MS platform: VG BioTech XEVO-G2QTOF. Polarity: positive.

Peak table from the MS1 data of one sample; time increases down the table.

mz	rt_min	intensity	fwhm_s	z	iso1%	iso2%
245.119	12.08	6.8e2	1	-	-	-
153.141	12.08	5.8e2	2	-	-	-
427.377	12.09	1.1e3	2	-	-	-
153.138	12.10	6.0e2	2	-	-	-
427.388	12.10	8.7e2	1	-	-	-
427.385	12.11	6.8e2	3	-	-	-
525.225	12.13	1.6e3	2	-	-	-
224.162	12.14	1.1e3	1	-	-	-
171.149	12.14	5.7e2	2	-	-	-
245.114	12.14	7.8e2	3	-	-	-
85.076	12.16	1.4e3	13	-	-	-
525.230	12.16	1.3e3	1	-	-	-
153.139	12.16	5.7e2	2	-	-	-
525.221	12.17	1.2e3	1	-	-	-
124.087	12.19	6.1e2	5	-	-	-
130.158	12.19	5.5e2	2	-	-	-
245.115	12.22	8.1e2	6	-	-	-
525.225	12.23	1.4e3	5	-	-	-
289.143	12.24	6.5e2	2	-	-	-
153.139	12.24	6.2e2	2	-	-	-
245.114	12.28	6.6e2	1	-	-	-
153.139	12.29	6.0e2	7	-	-	-
245.119	12.29	6.6e2	1	-	-	-
245.110	12.30	5.6e2	1	-	-	-
236.961	12.31	5.5e2	1	-	-	-
144.979	12.31	6.4e2	1	-	-	-
525.216	12.32	1.0e3	1	-	-	-
171.149	12.32	6.0e2	6	-	-	-
128.107	12.33	8.8e2	7	-	-	-
525.225	12.33	1.2e3	5	-	-	-
245.115	12.37	7.2e2	4	-	-	-
234.963	12.37	7.2e2	3	-	-	-
153.138	12.38	5.7e2	2	-	-	-
525.240	12.39	8.5e2	1	-	-	-
557.087	12.42	5.6e2	1	-	-	-
153.142	12.42	5.7e2	2	-	-	-
525.214	12.43	7.0e2	1	-	-	-
557.095	12.44	1.5e3	4	-	-	-
525.227	12.44	1.3e3	3	1	23	-
559.094	12.44	7.3e2	1	-	-	-
245.116	12.44	7.0e2	4	-	-	-
536.165	12.45	7.0e2	2	-	-	-
558.096	12.45	8.5e2	3	-	-	-
557.108	12.46	9.0e2	2	-	-	-
245.112	12.46	6.4e2	2	-	-	-
171.149	12.49	6.0e2	8	-	-	-
525.225	12.51	1.4e3	5	-	-	-
245.112	12.51	5.5e2	1	-	-	-
289.142	12.51	6.0e2	5	-	-	-
234.963	12.51	6.7e2	2	-	-	-
85.076	12.51	1.4e3	25	-	-	-
557.093	12.52	9.8e2	2	-	-	-
525.238	12.52	1.0e3	1	-	-	-
525.217	12.55	1.0e3	1	-	-	-
234.965	12.56	6.6e2	4	-	-	-
146.980	12.58	1.0e3	3	-	-	-
130.159	12.58	7.5e2	5	-	-	-
102.128	12.59	2.1e3	6	-	-	-
144.982	12.59	1.7e3	6	-	-	-
153.138	12.60	1.1e3	5	-	-	-
171.147	12.61	7.4e2	1	-	-	-
224.165	12.64	2.2e3	12	-	-	-
104.107	12.64	1.9e3	8	-	-	-
245.114	12.66	7.7e2	3	-	-	-
234.964	12.68	7.2e2	2	-	-	-
349.183	12.69	5.9e2	1	-	-	-
128.106	12.70	1.7e3	8	-	-	-
245.112	12.71	5.8e2	2	-	-	-
349.178	12.72	6.1e2	2	-	-	-
234.964	12.74	5.7e2	3	-	-	-
525.224	12.75	1.3e3	5	-	-	-
245.115	12.75	6.5e2	3	-	-	-
124.087	12.76	1.1e3	4	-	-	-
525.228	12.77	1.1e3	1	1	40	-
354.932	12.77	1.5e3	2	-	-	-
188.010	12.77	7.5e2	1	-	-	-
186.017	12.78	2.2e3	1	-	-	-
94.045	12.78	1.8e3	1	-	-	-
485.104	12.78	1.7e3	1	-	-	-
144.988	12.78	1.3e3	0	-	-	-
178.991	12.78	1.2e3	2	-	-	-
313.904	12.78	1.2e3	1	-	-	-
121.063	12.78	1.1e3	1	-	-	-
160.097	12.78	1.1e3	1	-	-	-
249.122	12.78	1.1e3	1	-	-	-
114.016	12.78	1.0e3	1	-	-	-
110.007	12.78	1.0e3	1	-	-	-
125.970	12.78	1.0e3	1	-	-	-
455.134	12.78	9.7e2	1	-	-	-
226.012	12.78	9.0e2	1	-	-	-
99.970	12.78	8.8e2	0	-	-	-
435.154	12.78	7.4e2	1	-	-	-
188.013	12.78	7.3e2	1	-	-	-
182.021	12.78	7.2e2	0	-	-	-
190.975	12.78	6.8e2	0	-	-	-
230.010	12.78	6.6e2	1	-	-	-
425.157	12.78	6.5e2	1	-	-	-
250.132	12.78	6.4e2	1	-	-	-
153.031	12.78	6.4e2	1	-	-	-
249.046	12.78	5.6e2	1	-	-	-
138.054	12.78	2.0e3	1	-	-	-
116.070	12.78	9.1e2	1	-	-	-
152.035	12.78	9.0e2	1	-	-	-
132.529	12.78	7.4e2	1	-	-	-
234.984	12.78	7.2e2	0	-	-	-
163.036	12.78	6.4e2	1	-	-	-
135.078	12.78	5.7e2	1	-	-	-
337.085	12.78	5.6e2	1	-	-	-
176.010	12.78	1.5e3	1	-	-	-
335.079	12.78	5.8e2	1	-	-	-
127.038	12.78	8.6e2	1	-	-	-
147.075	12.78	8.4e2	2	-	-	-
445.046	12.79	1.5e3	2	-	-	-
302.897	12.79	9.3e2	1	-	-	-
148.060	12.79	1.3e3	3	-	-	-
220.539	12.79	1.1e3	1	-	-	-
447.053	12.79	7.0e2	1	-	-	-
160.027	12.79	6.1e2	1	-	-	-
236.992	12.79	1.0e3	1	-	-	-
163.041	12.79	1.0e3	1	-	-	-
176.967	12.79	6.8e2	1	-	-	-
399.045	12.79	6.0e2	1	-	-	-
181.988	12.79	9.2e2	2	-	-	-
200.028	12.79	8.5e2	1	-	-	-
153.035	12.79	6.4e2	2	-	-	-
173.127	12.79	5.7e2	2	-	-	-
132.530	12.79	8.7e2	2	-	-	-
137.963	12.79	6.8e2	3	-	-	-
152.037	12.79	6.5e2	1	-	-	-
188.978	12.80	1.8e3	2	-	-	-
291.889	12.80	1.2e3	1	-	-	-
89.506	12.80	1.0e3	2	-	-	-
91.007	12.80	8.6e2	1	-	-	-
109.521	12.80	7.9e2	2	-	-	-
180.003	12.80	5.8e2	1	-	-	-
165.988	12.80	5.6e2	1	-	-	-
156.991	12.80	2.1e3	3	1	14	40
185.992	12.80	1.5e3	1	-	-	-
114.016	12.80	1.1e3	3	-	-	-
174.955	12.80	1.0e3	2	-	-	-
125.985	12.80	7.5e2	2	-	-	-
141.958	12.80	1.8e3	2	-	-	-
195.993	12.80	1.4e3	4	-	-	-
154.966	12.80	1.0e3	1	-	-	-
99.512	12.80	9.2e2	2	-	-	-
163.039	12.80	8.3e2	1	-	-	-
313.906	12.80	6.1e2	1	-	-	-
302.895	12.80	6.0e2	1	-	-	-
117.959	12.80	5.8e2	2	-	-	-
92.503	12.80	5.8e2	1	-	-	-
131.533	12.80	1.7e3	2	-	-	-
102.034	12.80	7.2e2	3	-	-	-
115.964	12.81	1.4e3	2	-	-	-
201.976	12.81	1.3e3	1	-	-	-
144.984	12.81	6.1e2	1	-	-	-
289.983	12.81	5.5e2	1	-	-	-
167.014	12.81	6.9e2	2	-	-	-
201.979	12.81	9.7e2	1	-	-	-
188.975	12.82	5.8e2	1	-	-	-
153.958	12.83	5.8e2	4	-	-	-
142.989	12.84	6.0e2	2	-	-	-
149.988	12.86	8.8e2	4	1	16	-
165.983	12.87	8.9e2	7	-	-	-
167.998	12.87	8.0e2	4	-	-	-
154.967	12.88	5.9e2	1	-	-	-
223.987	12.88	1.7e3	1	-	-	-
126.972	12.88	1.2e3	3	-	-	-
172.957	12.89	1.0e3	1	-	-	-
174.955	12.90	1.1e3	1	-	-	-
176.950	12.90	5.6e2	1	-	-	-
256.915	12.91	9.0e2	1	1	24	-
254.917	12.91	8.4e2	1	-	-	-
256.916	12.92	7.7e2	3	-	-	-
89.508	12.92	6.0e2	1	-	-	-
169.974	12.93	6.2e2	1	-	-	-
254.914	12.93	1.1e3	3	-	-	-
167.996	12.93	7.8e2	2	-	-	-
282.910	12.94	1.7e3	4	1	19	-
241.884	12.94	2.1e3	4	-	-	-
167.998	12.94	6.4e2	3	-	-	-
139.987	12.95	7.0e2	5	-	-	-
144.982	12.95	5.7e2	6	-	-	-
223.988	12.95	6.0e2	1	-	-	-
186.980	12.96	5.6e2	1	-	-	-
90.505	12.97	5.7e2	6	-	-	-
182.958	12.97	6.7e2	1	-	-	-
110.521	12.97	7.5e2	7	-	-	-
169.977	12.98	1.0e3	5	-	-	-
128.952	12.98	7.5e2	2	1	11	-
98.511	13.01	6.7e2	6	-	-	-
154.990	13.01	2.0e3	10	1	9	-
195.992	13.02	5.6e2	2	-	-	-
89.506	13.03	1.9e3	11	-	-	-
195.994	13.05	8.2e2	8	-	-	-
202.953	13.05	5.6e2	1	-	-	-
199.987	13.05	6.9e2	1	-	-	-
241.887	13.05	5.7e2	0	-	-	-
184.982	13.07	6.0e2	1	-	-	-
199.987	13.08	6.2e2	4	-	-	-
169.974	13.10	1.0e3	1	-	-	-
